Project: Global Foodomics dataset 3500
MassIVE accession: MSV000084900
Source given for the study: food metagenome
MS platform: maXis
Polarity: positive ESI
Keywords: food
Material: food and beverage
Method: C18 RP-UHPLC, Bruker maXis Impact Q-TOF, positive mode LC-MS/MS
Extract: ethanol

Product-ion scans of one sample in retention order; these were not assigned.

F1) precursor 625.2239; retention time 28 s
(622.0290,100%) | (623.0314,24%) | (540.0051,12%) | (477.9900,5%) | (558.0154,4%) | (393.9704,3%) | (475.9938,3%) | (455.9866,3%) | (175.1075,3%) | (413.9767,2%) | (217.0487,2%) | (415.9715,2%) | (331.9529,2%) | (541.0080,1%)

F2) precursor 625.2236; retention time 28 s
(622.0294,100%) | (623.0316,24%) | (540.0068,14%) | (477.9895,6%) | (558.0170,5%) | (475.9921,3%) | (393.9706,3%) | (455.9887,3%) | (413.9760,3%) | (175.1071,2%) | (415.9721,2%) | (217.0500,2%) | (331.9522,2%) | (541.0077,2%)

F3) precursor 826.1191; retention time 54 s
(622.0294,100%) | (188.0700,32%) | (623.0317,15%) | (205.0969,13%) | (189.0746,4%) | (146.0598,2%) | (624.0338,2%) | (144.0814,2%) | (206.1039,2%) | (644.0114,1%) | (539.9996,1%)

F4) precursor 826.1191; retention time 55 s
(622.0286,100%) | (188.0702,36%) | (623.0292,21%) | (205.0970,14%) | (189.0742,5%) | (203.0491,4%) | (146.0586,4%)

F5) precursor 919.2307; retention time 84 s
(307.0811,100%) | (139.0383,71%) | (308.0840,17%) | (181.0490,11%) | (289.0701,8%) | (169.0493,8%) | (151.0390,8%) | (140.0423,6%) | (309.0851,2%) | (163.0385,2%) | (290.0743,2%) | (182.0517,1%)

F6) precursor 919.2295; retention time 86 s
(307.0809,100%) | (139.0383,78%) | (308.0847,18%) | (181.0489,12%) | (151.0388,10%) | (169.0490,9%) | (289.0699,8%) | (140.0416,6%) | (163.0382,3%) | (309.0854,2%) | (290.0724,2%) | (152.0432,1%)

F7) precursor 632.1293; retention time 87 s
(139.0384,100%) | (329.0629,60%) | (307.0809,36%) | (137.0217,20%) | (363.0370,16%) | (181.0492,13%) | (140.0414,11%) | (326.0557,10%) | (335.0607,10%) | (305.0630,10%) | (381.0511,10%) | (169.0487,8%) | (151.0390,8%) | (163.0371,7%)

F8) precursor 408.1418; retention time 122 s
(241.0765,100%) | (232.0719,93%) | (217.0690,51%) | (320.1065,33%) | (166.0449,32%) | (204.0615,20%) | (153.0412,18%) | (195.0871,17%) | (175.0486,16%) | (223.0673,15%) | (269.0550,15%) | (235.0790,14%) | (194.0790,14%) | (287.0648,14%)

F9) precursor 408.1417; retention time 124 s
(241.0765,100%) | (232.0714,99%) | (217.0688,55%) | (320.1062,35%) | (204.0626,25%) | (166.0446,23%) | (144.0367,18%) | (195.0873,16%) | (194.0791,16%) | (287.0661,15%) | (223.0666,14%) | (175.0499,13%) | (235.0791,11%) | (153.0411,10%)

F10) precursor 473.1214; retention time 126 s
(315.0605,100%) | (297.0502,62%) | (84.9598,46%) | (279.0396,24%) | (195.0881,17%) | (298.0537,14%) | (316.0630,10%) | (102.9704,9%) | (194.0816,6%) | (317.0643,5%) | (193.0517,5%)

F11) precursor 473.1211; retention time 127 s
(315.0602,100%) | (297.0506,88%) | (84.9602,44%) | (279.0381,19%) | (102.9708,16%) | (195.0872,12%) | (287.0604,6%) | (269.0555,6%) | (316.0678,6%) | (283.0615,5%) | (196.0873,5%) | (298.0547,5%)

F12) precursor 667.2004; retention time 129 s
(315.0608,100%) | (297.0504,73%) | (279.0400,14%) | (316.0628,12%) | (298.0535,11%) | (84.9595,9%) | (473.1231,4%) | (195.0878,4%) | (317.0623,3%) | (102.9703,2%) | (280.0394,2%) | (338.0758,2%) | (491.1217,2%) | (299.0512,1%)

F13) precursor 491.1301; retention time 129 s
(195.0876,100%) | (269.0317,30%) | (253.0032,20%) | (193.0718,20%) | (313.0240,20%) | (266.9837,14%) | (163.0396,13%) | (287.0074,11%) | (194.0785,10%) | (284.9925,9%) | (271.0173,7%) | (268.9977,7%) | (138.0674,7%) | (251.0220,6%)

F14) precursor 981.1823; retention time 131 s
(195.0871,100%) | (785.1344,16%) | (196.0911,10%) | (786.1310,6%) | (138.0629,3%) | (277.0330,2%)

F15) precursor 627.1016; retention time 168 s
(624.0364,100%) | (625.0363,13%) | (153.0195,12%) | (623.0279,7%) | (542.0085,7%) | (139.0382,6%) | (560.0271,5%) | (477.9956,5%) | (289.9445,4%)

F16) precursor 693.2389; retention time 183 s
(291.0862,100%) | (139.0385,90%) | (123.0430,32%) | (165.0537,25%) | (292.0889,18%) | (207.0650,8%) | (147.0428,7%) | (140.0427,6%) | (273.0740,6%) | (169.0500,4%) | (166.0565,3%) | (151.0390,3%) | (181.0476,3%) | (124.0470,3%)

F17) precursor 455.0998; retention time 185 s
(139.0382,100%) | (347.0421,23%) | (179.0317,14%) | (365.0568,13%) | (233.0429,13%) | (123.0443,13%) | (272.0642,12%) | (140.0409,10%) | (163.0342,9%) | (153.0191,9%) | (244.0644,8%) | (221.0442,8%) | (227.0232,8%) | (401.0934,8%)

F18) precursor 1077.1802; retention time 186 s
(291.0861,100%) | (139.0383,80%) | (277.0346,32%) | (153.0191,28%) | (292.0901,25%) | (123.0440,25%) | (165.0545,19%) | (273.0744,7%) | (140.0403,6%) | (207.0642,5%) | (278.0373,5%) | (147.0412,5%) | (321.0299,4%) | (169.0513,4%)

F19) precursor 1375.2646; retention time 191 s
(139.0384,100%) | (459.0925,41%) | (289.0703,39%) | (151.0385,24%) | (307.0809,10%) | (460.0952,10%) | (153.0177,8%) | (140.0416,8%) | (290.0732,6%) | (152.0419,2%) | (461.0971,2%) | (181.0490,2%) | (308.0838,1%) | (163.0381,1%)

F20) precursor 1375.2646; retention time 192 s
(139.0384,100%) | (289.0701,39%) | (459.0924,38%) | (151.0383,25%) | (307.0810,10%) | (460.0949,9%) | (140.0417,8%) | (153.0177,7%) | (290.0733,6%) | (152.0412,2%) | (163.0386,2%) | (461.0993,2%) | (181.0492,1%) | (308.0832,1%)

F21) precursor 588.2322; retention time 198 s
(307.1141,100%) | (139.0386,16%) | (308.1192,12%) | (339.0536,6%) | (153.0181,5%) | (165.0545,4%) | (195.0886,4%) | (171.0503,3%) | (151.0359,3%) | (301.0710,3%) | (319.0835,3%) | (558.0128,3%) | (341.0882,3%) | (205.0503,3%)

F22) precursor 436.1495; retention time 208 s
(239.0880,100%) | (171.0506,29%) | (323.0786,14%) | (341.0905,12%) | (139.0401,9%) | (307.1147,8%) | (228.0661,8%) | (240.0929,6%) | (105.0688,6%) | (153.0193,6%) | (115.0382,6%) | (342.0922,6%) | (219.0170,5%) | (127.0377,5%)

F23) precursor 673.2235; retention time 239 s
(139.0382,100%) | (179.0697,96%) | (175.1068,34%) | (191.0703,21%) | (329.0995,20%) | (158.0796,16%) | (180.0723,14%) | (163.0391,12%) | (140.0412,10%) | (499.1229,9%) | (347.1064,6%) | (471.0882,5%) | (205.0477,5%) | (129.1000,5%)

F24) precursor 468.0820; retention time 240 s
(361.0242,100%) | (379.0364,83%) | (308.0281,44%) | (287.0539,38%) | (343.0123,33%) | (309.0349,31%) | (325.0021,13%) | (380.0386,13%) | (362.0259,12%) | (303.0547,11%) | (185.0439,9%) | (395.0231,8%) | (377.0223,6%) | (381.0387,6%)

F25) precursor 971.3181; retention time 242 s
(287.0545,100%) | (303.0503,71%) | (288.0572,19%) | (304.0524,17%) | (449.1121,8%) | (289.0631,3%) | (129.0538,3%) | (139.0364,3%) | (305.0566,3%) | (147.0650,2%) | (145.0476,2%) | (450.1039,2%) | (163.0757,2%) | (153.0186,2%)

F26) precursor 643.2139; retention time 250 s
(165.0543,100%) | (123.0430,82%) | (175.1078,81%) | (149.0596,57%) | (317.1008,53%) | (177.0542,44%) | (158.0802,33%) | (299.0926,21%) | (469.1137,19%) | (243.1291,18%) | (287.0520,18%) | (379.0331,17%) | (629.0580,15%) | (318.1045,14%)

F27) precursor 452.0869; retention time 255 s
(361.0227,100%) | (379.0338,78%) | (287.0533,46%) | (139.0383,22%) | (343.0105,22%) | (309.0361,18%) | (380.0346,16%) | (324.9996,13%) | (362.0268,13%) | (308.0309,9%) | (344.0125,8%) | (303.0522,7%) | (363.0225,7%) | (288.0583,6%)

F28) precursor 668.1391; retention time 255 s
(629.0588,100%) | (287.0539,85%) | (379.0331,75%) | (361.0207,48%) | (630.0637,34%) | (611.0490,27%) | (288.0579,19%) | (631.0648,17%) | (362.0297,13%) | (380.0388,13%) | (343.0115,12%) | (612.0458,11%) | (622.0306,11%) | (417.0442,6%)

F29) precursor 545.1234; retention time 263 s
(147.0429,100%) | (365.0745,23%) | (491.1044,16%) | (347.0669,16%) | (237.0278,12%) | (219.0189,10%) | (329.0549,10%) | (291.0365,7%) | (148.0419,7%) | (119.0488,7%) | (201.0043,7%) | (377.0123,6%) | (91.0530,6%) | (509.1247,6%)

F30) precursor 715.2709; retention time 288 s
(139.0375,100%) | (221.1174,92%) | (163.0391,19%) | (175.1073,18%) | (151.0372,18%) | (301.0706,14%) | (371.1515,13%) | (158.0777,11%) | (222.1214,10%) | (233.1203,9%) | (319.0826,8%) | (140.0419,7%) | (541.1646,7%) | (129.1009,6%)

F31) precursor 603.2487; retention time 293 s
(603.2501,100%) | (147.0422,18%) | (421.2146,15%) | (204.1041,14%) | (410.1333,12%) | (321.1218,11%) | (312.1159,9%) | (438.2399,7%) | (292.2031,6%) | (275.1741,5%) | (530.2314,5%) | (439.2321,4%) | (330.1272,4%) | (420.2384,4%)

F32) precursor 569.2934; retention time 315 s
(569.2921,100%) | (471.2211,8%) | (567.2780,5%) | (195.0856,4%)

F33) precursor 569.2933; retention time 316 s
(569.2928,100%) | (567.2761,11%) | (431.1948,9%) | (445.1996,4%) | (471.2142,4%)

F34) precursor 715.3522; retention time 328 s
(715.3528,100%) | (553.2972,5%) | (184.0697,4%) | (493.1511,4%)

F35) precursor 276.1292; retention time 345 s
(274.2739,100%) | (256.2618,18%) | (137.0597,10%) | (106.0845,9%) | (88.0755,8%) | (257.2627,6%) | (105.0713,4%) | (231.2520,3%) | (230.2485,3%)

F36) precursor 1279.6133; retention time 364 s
(419.3309,100%) | (437.3420,84%) | (163.0593,56%) | (497.3601,49%) | (407.3314,46%) | (131.0490,37%) | (479.3512,33%) | (438.3445,31%) | (147.0645,30%) | (420.3321,28%) | (141.0178,25%) | (279.1069,25%) | (211.1477,22%) | (339.0908,22%)

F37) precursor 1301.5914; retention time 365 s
(639.1739,100%) | (1301.5962,63%) | (343.0640,26%) | (640.1801,26%) | (685.4088,22%) | (686.4065,10%) | (319.1019,10%) | (641.1752,9%) | (299.0730,8%) | (679.4272,5%) | (163.0590,4%) | (344.0653,4%) | (437.3361,4%)

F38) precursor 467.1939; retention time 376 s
(467.1939,100%) | (407.1705,15%) | (105.0351,12%) | (201.1599,10%) | (385.1877,7%) | (224.1068,6%) | (177.1641,6%) | (408.1743,6%) | (407.3288,6%) | (175.1486,5%) | (145.0979,5%) | (205.1603,5%)

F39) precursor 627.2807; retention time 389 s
(627.2822,100%) | (624.0362,19%) | (567.2565,12%) | (568.2629,6%) | (625.0451,4%) | (542.0022,2%) | (625.2662,2%) | (623.0259,2%) | (596.2662,2%) | (610.2760,2%)

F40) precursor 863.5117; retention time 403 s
(863.5135,100%) | (861.4966,56%) | (184.0742,6%) | (860.4819,6%) | (535.2856,5%) | (859.4865,3%) | (569.2910,3%) | (567.2665,2%) | (551.2795,2%)

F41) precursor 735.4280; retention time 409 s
(735.4293,100%) | (184.0729,9%) | (441.2095,8%) | (535.2900,5%)

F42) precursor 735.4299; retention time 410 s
(735.4289,100%) | (441.2062,15%) | (733.4508,7%) | (733.4155,6%) | (535.2927,5%)

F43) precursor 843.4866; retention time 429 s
(843.4876,100%) | (184.0737,57%) | (841.4689,10%) | (535.2880,10%) | (313.2734,8%) | (549.2645,5%)

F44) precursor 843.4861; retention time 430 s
(843.4855,100%) | (184.0726,38%) | (535.2906,8%) | (549.2728,6%) | (313.2739,6%) | (291.1983,6%) | (273.1848,5%) | (603.4617,5%) | (229.1472,3%) | (841.5003,3%) | (185.0764,3%)

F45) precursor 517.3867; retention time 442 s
(517.3850,100%) | (515.3672,29%) | (483.3352,5%) | (497.3611,5%) | (331.2234,4%) | (514.3578,3%) | (245.1513,2%)

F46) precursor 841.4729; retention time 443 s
(841.4694,100%) | (184.0725,26%) | (335.2530,9%) | (547.2473,6%) | (535.2902,5%) | (839.4492,4%)

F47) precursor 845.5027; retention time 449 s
(845.5042,100%) | (184.0725,23%) | (843.4858,16%) | (313.2773,10%) | (535.2843,6%) | (551.2839,5%) | (365.2383,5%) | (591.2236,5%) | (273.1895,4%) | (659.3582,4%) | (519.3004,3%) | (275.2005,3%) | (644.4563,3%) | (843.4301,3%)

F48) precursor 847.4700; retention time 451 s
(845.5029,100%) | (847.4683,95%) | (184.0725,7%) | (535.2894,6%) | (591.2241,6%) | (313.2715,5%) | (551.2829,5%) | (685.4194,3%) | (659.3626,3%) | (273.1873,3%) | (844.5038,3%) | (365.2318,2%) | (603.4697,2%) | (536.2878,2%)

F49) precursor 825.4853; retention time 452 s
(184.0733,100%) | (245.1375,58%) | (313.2745,46%) | (227.1282,44%) | (483.3654,25%) | (246.1424,16%) | (314.2786,12%) | (189.1135,11%) | (228.1282,10%) | (484.3663,8%) | (185.0748,7%) | (273.1829,5%) | (145.0482,5%) | (603.3926,5%)

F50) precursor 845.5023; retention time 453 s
(845.5013,100%) | (184.0715,9%) | (843.4893,8%) | (535.2886,6%) | (313.2726,6%) | (365.2269,4%) | (551.2861,3%) | (552.2875,2%) | (273.1887,2%) | (587.4685,2%) | (603.4601,2%) | (415.3246,2%) | (661.4554,2%) | (536.2906,2%)

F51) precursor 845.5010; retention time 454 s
(845.5049,100%) | (184.0722,10%) | (313.2764,8%) | (843.4871,7%) | (535.2941,7%) | (551.2783,4%) | (273.1861,3%) | (291.1973,2%) | (603.4565,2%) | (365.2322,2%) | (588.4672,2%) | (349.2379,2%) | (333.2052,2%) | (587.4706,2%)

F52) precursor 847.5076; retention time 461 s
(847.5167,100%) | (845.4984,51%) | (313.2719,22%) | (844.4874,17%) | (184.0735,16%) | (519.2950,10%) | (273.1846,10%) | (603.4653,7%) | (843.4767,5%) | (275.2006,5%) | (365.2284,4%) | (605.4980,4%) | (291.1894,4%) | (227.1245,4%)

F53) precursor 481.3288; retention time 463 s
(481.3286,100%) | (479.3108,4%) | (463.3171,3%)

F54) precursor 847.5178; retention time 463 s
(847.5168,100%) | (845.5049,55%) | (313.2745,23%) | (275.2013,13%) | (844.4951,12%) | (519.2957,10%) | (184.0736,8%) | (367.2468,8%) | (273.1812,8%) | (587.4637,6%) | (365.2274,6%) | (349.2406,6%) | (603.4540,6%) | (239.2354,5%)

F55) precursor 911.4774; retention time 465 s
(911.4778,100%) | (909.4646,44%) | (647.4797,11%) | (907.5120,10%) | (583.2568,10%) | (283.0190,9%) | (908.5189,9%) | (449.2319,7%) | (584.2557,7%) | (655.2404,6%) | (847.5286,5%)

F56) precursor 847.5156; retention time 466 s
(847.5174,100%) | (845.5019,65%) | (313.2736,17%) | (275.2010,9%) | (519.2974,8%) | (844.4901,7%) | (184.0710,6%) | (569.2931,5%) | (367.2489,4%) | (314.2768,4%) | (365.2324,4%) | (603.4647,4%) | (605.4719,3%) | (843.4851,3%)

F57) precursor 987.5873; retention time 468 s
(987.5860,100%) | (985.5726,62%) | (984.5720,5%) | (983.5587,5%)

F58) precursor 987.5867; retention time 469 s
(987.5857,100%) | (985.5729,69%) | (339.2924,4%)

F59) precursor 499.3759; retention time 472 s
(497.3597,100%) | (499.3750,73%) | (496.3551,15%)

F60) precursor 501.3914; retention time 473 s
(501.3913,100%) | (499.3792,15%) | (498.3535,3%)
